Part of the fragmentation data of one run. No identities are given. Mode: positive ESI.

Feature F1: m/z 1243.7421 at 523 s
138.0533(2%) 144.0663(4%) 168.0634(3%) 186.0748(30%) 187.0766(4%) 204.0850(55%) 205.0883(5%) 264.2658(2%) 366.1363(100%) 367.1412(14%) 368.1417(3%) 518.4866(3%) 536.4940(7%) 537.4963(3%) 1225.7244(2%)

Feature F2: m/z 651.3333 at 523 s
126.0538(39%) 138.0548(24%) 144.0642(25%) 168.0628(20%) 176.9676(17%) 186.0753(80%) 200.9885(19%) 204.0856(83%) 252.2642(18%) 254.9957(19%) 260.0038(29%) 264.2668(100%) 265.2658(31%) 278.9992(61%) 280.9930(41%) 302.0143(17%) 366.1377(23%) 381.0287(26%) 518.4903(18%) 534.5188(18%) 552.5289(70%) 553.5358(20%)

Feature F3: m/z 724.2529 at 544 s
101.0714(11%) 184.0697(2%) 627.1601(3%) 667.1931(8%) 668.1985(2%) 669.1990(4%) 683.2249(100%) 684.2299(35%) 685.2247(44%) 686.2266(15%) 721.4765(2%)

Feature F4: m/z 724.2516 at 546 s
184.0716(21%) 203.0516(7%) 212.1381(8%) 249.1523(9%) 268.1252(9%) 288.0666(6%) 373.3189(7%) 381.2037(6%) 433.1242(9%) 588.3651(7%) 607.4649(6%) 627.1625(8%) 661.3879(7%) 668.1996(10%) 683.2250(100%) 684.2328(47%) 685.2267(46%) 686.2339(24%) 693.9461(7%) 720.4828(9%) 721.4838(18%) 722.4797(10%)

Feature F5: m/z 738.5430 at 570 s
184.0696(6%) 185.0432(1%) 484.3230(1%) 485.3195(1%) 558.4828(1%) 576.4807(1%) 738.5425(100%)

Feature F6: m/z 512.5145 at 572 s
125.0785(1%) 133.1032(1%) 137.1305(1%) 142.9375(22%) 144.9307(2%) 153.0907(1%) 160.9471(1%) 168.9197(1%) 177.1718(1%) 182.0558(1%) 189.1250(1%) 190.8728(1%) 203.0221(1%) 304.2489(1%) 319.2725(1%) 407.7584(1%) 460.9913(1%) 512.5151(100%)

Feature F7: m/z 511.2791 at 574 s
79.0554(4%) 133.1023(4%) 142.9383(100%) 144.9317(3%) 160.9089(2%) 160.9492(7%) 168.9180(2%) 173.0247(3%) 192.0886(3%) 217.1575(3%) 236.2338(4%) 252.2686(3%) 253.1052(2%) 262.2497(4%) 264.2670(8%) 265.0644(3%) 284.8106(4%) 288.1641(2%) 300.2653(3%) 303.1785(2%) 321.0401(3%) 381.1632(3%)

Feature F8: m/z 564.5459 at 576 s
124.0843(1%) 155.1015(2%) 167.0655(2%) 184.0728(2%) 184.8873(2%) 188.0681(2%) 201.1245(2%) 237.1556(2%) 249.1755(2%) 264.0074(1%) 270.9838(2%) 277.2122(2%) 282.2764(5%) 299.3046(3%) 310.3029(7%) 383.7856(2%) 385.3380(2%) 425.2505(2%) 451.1745(2%) 511.3565(2%) 562.3464(2%) 564.5457(100%)

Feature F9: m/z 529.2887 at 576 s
119.0845(4%) 133.1197(7%) 142.9381(100%) 162.0520(5%) 184.8858(5%) 203.1827(7%) 231.1480(5%) 238.2098(4%) 283.2785(6%) 314.1088(4%) 407.8359(5%) 450.4632(5%) 526.5288(34%) 527.1572(4%) 527.5380(13%)

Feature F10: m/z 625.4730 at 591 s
291.9366(2%) 393.9661(4%) 413.9743(4%) 415.9695(2%) 455.9859(4%) 475.9933(3%) 477.9853(8%) 540.0010(14%) 541.0055(6%) 558.0134(4%) 559.0141(3%) 622.0237(100%) 623.0262(54%) 623.4600(3%) 625.4728(6%)

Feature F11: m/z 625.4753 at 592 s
269.9331(2%) 289.9391(2%) 393.9678(3%) 413.9745(4%) 455.9824(2%) 475.9934(3%) 476.9969(2%) 477.9894(4%) 478.9862(3%) 540.0016(13%) 541.0056(6%) 558.0113(5%) 622.0236(100%) 623.0256(54%) 623.4582(7%) 625.4743(8%)

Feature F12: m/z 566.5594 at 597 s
79.0545(2%) 95.0847(3%) 106.0408(1%) 107.9641(2%) 141.0741(2%) 149.0538(1%) 182.0257(1%) 190.8982(1%) 204.0638(2%) 260.8280(2%) 282.2751(4%) 284.8179(2%) 299.2986(2%) 310.3074(2%) 311.3053(2%) 332.9764(1%) 343.0357(1%) 353.3038(1%) 397.2348(1%) 563.3707(2%) 564.5380(3%) 566.5602(100%)

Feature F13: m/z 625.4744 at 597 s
189.1204(3%) 269.9353(2%) 351.9570(2%) 393.9665(2%) 413.9711(2%) 475.9914(3%) 477.9852(4%) 478.9960(3%) 540.0035(13%) 541.0040(6%) 558.0156(5%) 622.0231(100%) 623.0267(48%) 623.4517(4%) 625.4744(8%)

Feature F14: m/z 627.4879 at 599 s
148.0495(4%) 179.1059(4%) 181.0848(4%) 223.0597(3%) 233.1416(3%) 235.1273(3%) 275.1579(3%) 277.1771(4%) 291.1941(3%) 299.0654(3%) 303.1865(3%) 317.2371(5%) 331.2009(3%) 332.2316(7%) 333.2390(4%) 347.1931(6%) 356.0742(5%) 366.2288(5%) 624.0247(6%) 624.4525(5%) 625.4789(43%) 627.4888(100%)

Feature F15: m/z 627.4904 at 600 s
191.1380(3%) 209.1130(4%) 225.0403(3%) 233.1498(5%) 236.0402(2%) 257.2547(3%) 259.2178(4%) 275.1914(3%) 286.0124(2%) 324.1982(3%) 325.2076(4%) 331.2197(2%) 332.2287(13%) 333.2513(3%) 347.1910(10%) 359.0203(3%) 359.1188(4%) 524.4537(3%) 545.0476(2%) 624.0267(6%) 625.4772(47%) 627.4882(100%)

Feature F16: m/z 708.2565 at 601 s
279.1051(3%) 333.0718(6%) 335.0588(3%) 383.0771(4%) 433.1115(9%) 434.1255(3%) 589.2747(3%) 651.1953(22%) 652.1998(4%) 653.2079(4%) 667.2321(100%) 667.7200(8%) 668.2394(39%) 668.7356(4%) 669.2317(59%) 670.2253(19%) 671.2103(6%) 685.2368(10%) 686.2485(4%) 687.2401(5%) 688.2466(4%) 708.2542(7%)

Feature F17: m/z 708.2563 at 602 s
215.1437(2%) 299.0179(2%) 333.0623(3%) 361.0609(2%) 415.1076(3%) 434.1176(2%) 631.1800(2%) 651.2054(7%) 652.2089(3%) 653.1973(6%) 667.1691(2%) 667.2307(100%) 667.7408(7%) 668.2334(41%) 668.7315(7%) 669.2294(57%) 670.2307(13%) 671.2177(5%) 672.2112(3%) 685.2377(14%) 687.2483(6%) 708.2657(2%)

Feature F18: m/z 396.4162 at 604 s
102.0732(5%) 111.9274(6%) 140.0633(6%) 145.1412(6%) 163.1478(7%) 170.9682(5%) 184.8909(11%) 195.0582(5%) 200.1990(5%) 209.8736(5%) 223.8263(6%) 236.1105(5%) 243.1033(5%) 251.1674(5%) 273.0551(5%) 282.1243(5%) 284.2920(16%) 285.2943(8%) 313.0807(5%) 353.2521(6%) 394.3378(16%) 396.4141(100%)

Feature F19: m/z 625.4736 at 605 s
125.9917(2%) 219.1341(3%) 233.1488(7%) 234.1500(2%) 332.2278(5%) 347.2101(2%) 364.2191(3%) 393.9709(5%) 398.9722(2%) 413.9615(2%) 415.9655(3%) 455.9828(5%) 475.9944(2%) 477.9858(9%) 540.0052(10%) 541.0109(3%) 558.0089(6%) 622.0240(100%) 623.0272(47%) 623.4506(3%) 625.4751(57%)

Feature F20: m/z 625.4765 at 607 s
233.1482(6%) 261.1407(3%) 289.9438(2%) 349.9774(2%) 351.9555(2%) 393.9666(4%) 413.9694(3%) 455.9836(4%) 477.9872(9%) 539.9999(13%) 541.0070(5%) 558.0238(4%) 622.0242(100%) 623.0266(49%) 623.4579(2%) 625.4750(37%)

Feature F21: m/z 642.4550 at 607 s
140.0641(11%) 143.0924(6%) 180.9563(6%) 233.1197(6%) 247.0493(11%) 284.8122(11%) 301.0071(7%) 318.9464(7%) 401.0365(6%) 403.1539(8%) 425.1829(6%) 512.0069(6%) 576.4724(7%) 578.5044(7%) 579.5012(7%) 584.4952(100%) 585.4990(41%) 586.5245(6%) 604.4371(8%) 606.4873(6%) 620.6203(6%) 640.4097(13%)

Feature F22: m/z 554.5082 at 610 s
86.0640(3%) 100.0383(3%) 184.8812(4%) 190.8965(3%) 216.0929(3%) 219.2029(3%) 221.1038(3%) 237.2201(3%) 252.2648(24%) 253.2699(5%) 264.2646(100%) 265.2695(24%) 266.2717(3%) 272.2537(3%) 281.0471(3%) 282.2767(14%) 312.2513(3%) 313.2491(7%) 317.1445(3%) 355.0573(3%) 518.4907(3%) 552.5458(3%)

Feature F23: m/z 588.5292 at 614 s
97.1204(7%) 131.0835(16%) 133.0978(8%) 147.1121(7%) 149.1293(8%) 161.0190(10%) 168.9482(7%) 184.2014(7%) 199.1427(7%) 245.2315(8%) 264.2638(100%) 265.2737(24%) 266.2597(7%) 282.2737(20%) 283.2918(7%) 304.9796(7%) 311.7785(7%) 409.0739(7%) 527.3149(7%) 557.4830(9%) 559.0320(7%) 586.4991(9%)

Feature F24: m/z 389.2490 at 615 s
123.0788(6%) 123.1227(6%) 133.0768(4%) 241.1515(6%) 244.1134(5%) 250.0608(5%) 292.1642(6%) 294.1302(5%) 297.1562(5%) 387.2249(15%) 387.2620(9%) 389.2451(100%)

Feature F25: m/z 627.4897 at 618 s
163.1456(7%) 175.1184(4%) 197.0823(3%) 209.1115(9%) 217.2007(4%) 219.1499(4%) 255.1184(5%) 264.2327(4%) 307.2600(4%) 327.2177(4%) 330.2071(6%) 331.2280(10%) 332.2218(4%) 333.2444(3%) 347.1967(4%) 454.8729(3%) 590.5150(4%) 624.0200(10%) 625.0204(4%) 625.4716(67%) 625.5845(4%) 627.4885(100%)

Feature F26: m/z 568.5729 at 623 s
164.9182(3%) 176.0657(6%) 176.9918(4%) 189.0081(4%) 210.8960(4%) 254.2881(4%) 281.2964(4%) 282.2807(14%) 283.2858(5%) 284.8134(3%) 300.2867(9%) 310.3054(5%) 312.3266(4%) 319.1688(4%) 354.9703(3%) 358.1049(4%) 368.9868(4%) 383.1893(4%) 401.1189(5%) 416.2233(3%) 566.5555(15%) 568.5772(100%)

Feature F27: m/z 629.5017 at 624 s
80.9613(5%) 165.0851(6%) 177.1261(5%) 179.0756(5%) 223.0601(5%) 223.1218(5%) 227.0322(6%) 255.0852(5%) 280.1614(6%) 305.9294(5%) 333.2351(5%) 346.8873(5%) 355.0640(11%) 417.3813(7%) 433.2486(5%) 463.2224(6%) 547.3320(6%) 567.2973(5%) 570.3776(6%) 594.4576(5%) 627.4918(77%) 629.5093(100%)

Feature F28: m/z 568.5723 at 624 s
97.0691(3%) 184.8885(4%) 184.9765(3%) 240.2673(2%) 253.2704(3%) 256.8152(3%) 266.2827(2%) 269.1024(3%) 270.0428(2%) 273.9052(2%) 282.2762(4%) 300.2848(13%) 311.3100(4%) 312.3309(5%) 316.0927(3%) 342.7741(3%) 399.1807(2%) 400.1249(2%) 535.5181(3%) 550.2434(2%) 566.5557(14%) 568.5794(100%)

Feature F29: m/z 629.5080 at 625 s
97.1003(4%) 123.0403(4%) 149.0491(5%) 164.0767(3%) 179.0985(4%) 184.8852(3%) 187.1505(4%) 223.0608(3%) 268.8137(3%) 287.9823(4%) 291.0208(3%) 296.7813(3%) 323.1492(3%) 324.8931(4%) 332.2300(6%) 334.2350(4%) 372.1006(4%) 373.0779(4%) 437.1329(4%) 465.0251(3%) 627.4869(85%) 629.5053(100%)

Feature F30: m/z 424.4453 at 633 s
82.9419(3%) 102.0866(3%) 105.0696(3%) 127.1078(3%) 171.0012(3%) 172.1725(6%) 200.2017(14%) 205.0783(2%) 218.0739(2%) 228.2311(5%) 256.2619(4%) 257.1657(2%) 281.1164(2%) 284.2904(4%) 298.3145(3%) 312.3209(3%) 339.1077(2%) 339.1854(2%) 365.2222(3%) 391.2439(2%) 422.3932(3%) 424.4480(100%)

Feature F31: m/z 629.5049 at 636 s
153.1243(6%) 171.1779(6%) 184.8954(5%) 189.0443(6%) 195.0923(6%) 197.0459(5%) 223.0605(8%) 255.9669(7%) 264.2637(31%) 282.0422(6%) 293.2795(6%) 334.2189(5%) 343.2139(5%) 357.0789(8%) 386.3294(6%) 433.0038(6%) 561.0285(5%) 569.4859(5%) 627.4893(29%) 629.5054(100%)

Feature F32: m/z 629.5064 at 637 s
119.0869(7%) 121.1027(5%) 202.0830(5%) 208.8864(5%) 247.1011(6%) 251.0732(6%) 264.2686(6%) 289.1799(7%) 351.1762(6%) 355.0637(10%) 359.0170(6%) 400.9868(6%) 405.1993(5%) 461.4073(5%) 522.1399(5%) 568.5005(5%) 594.4845(6%) 611.5057(5%) 626.4588(5%) 627.4937(36%) 629.5077(100%)

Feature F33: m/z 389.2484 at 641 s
157.0469(6%) 203.1150(6%) 205.0754(6%) 225.1124(6%) 231.0596(7%) 287.1459(9%) 330.8033(5%) 387.2260(19%) 387.2693(24%) 389.2478(100%)

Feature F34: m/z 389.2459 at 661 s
243.0858(5%) 275.1800(6%) 327.0754(6%) 387.2322(27%) 387.2691(21%) 389.2478(100%)

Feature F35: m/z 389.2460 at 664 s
133.9702(5%) 223.9724(7%) 273.1086(7%) 277.1131(5%) 330.1454(5%) 331.1917(6%) 332.1966(6%) 387.2305(28%) 387.2650(11%) 387.2958(8%) 389.2483(100%)

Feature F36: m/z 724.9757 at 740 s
119.0461(3%) 129.1031(4%) 519.9943(2%) 582.0152(13%) 602.0263(6%) 617.9421(2%) 622.0368(3%) 637.9667(3%) 665.9394(2%) 681.9532(15%) 682.9624(2%) 683.9533(22%) 684.9446(4%) 685.9507(5%) 701.9619(100%) 702.9699(12%) 703.9615(50%) 704.9610(6%) 711.9465(11%) 713.9619(5%) 714.9619(2%) 724.9739(3%)

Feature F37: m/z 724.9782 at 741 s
84.0835(3%) 239.1145(3%) 582.0146(14%) 601.9318(4%) 602.0295(13%) 617.9175(3%) 622.0211(3%) 637.9427(6%) 639.9487(3%) 661.9565(4%) 663.9429(3%) 681.9539(15%) 683.9527(16%) 684.9556(3%) 685.9545(7%) 701.9604(100%) 702.9702(16%) 703.9606(44%) 704.9771(5%) 705.9923(3%) 711.9537(11%) 713.9590(6%)

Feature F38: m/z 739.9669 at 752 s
351.9488(9%) 455.9909(8%) 457.0732(8%) 540.0074(21%) 558.1380(8%) 582.0294(13%) 602.0272(51%) 603.0230(8%) 622.0295(16%) 629.8655(9%) 666.9563(11%) 675.9676(13%) 676.9843(13%) 677.9639(100%) 678.3207(8%) 693.9654(9%) 695.9725(72%) 696.9818(27%) 713.9556(8%) 721.9501(71%) 737.9659(12%) 739.9572(44%)

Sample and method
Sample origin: Mus musculus
Acquired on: impact
Material: caecum tissue
Extract: methanol-water (1:1)
Health: healthy
Method: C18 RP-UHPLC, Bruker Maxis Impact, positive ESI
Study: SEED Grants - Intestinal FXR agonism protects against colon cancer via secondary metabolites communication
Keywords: SEED Grants, Mouse, GNPS, Metabolomics
MassIVE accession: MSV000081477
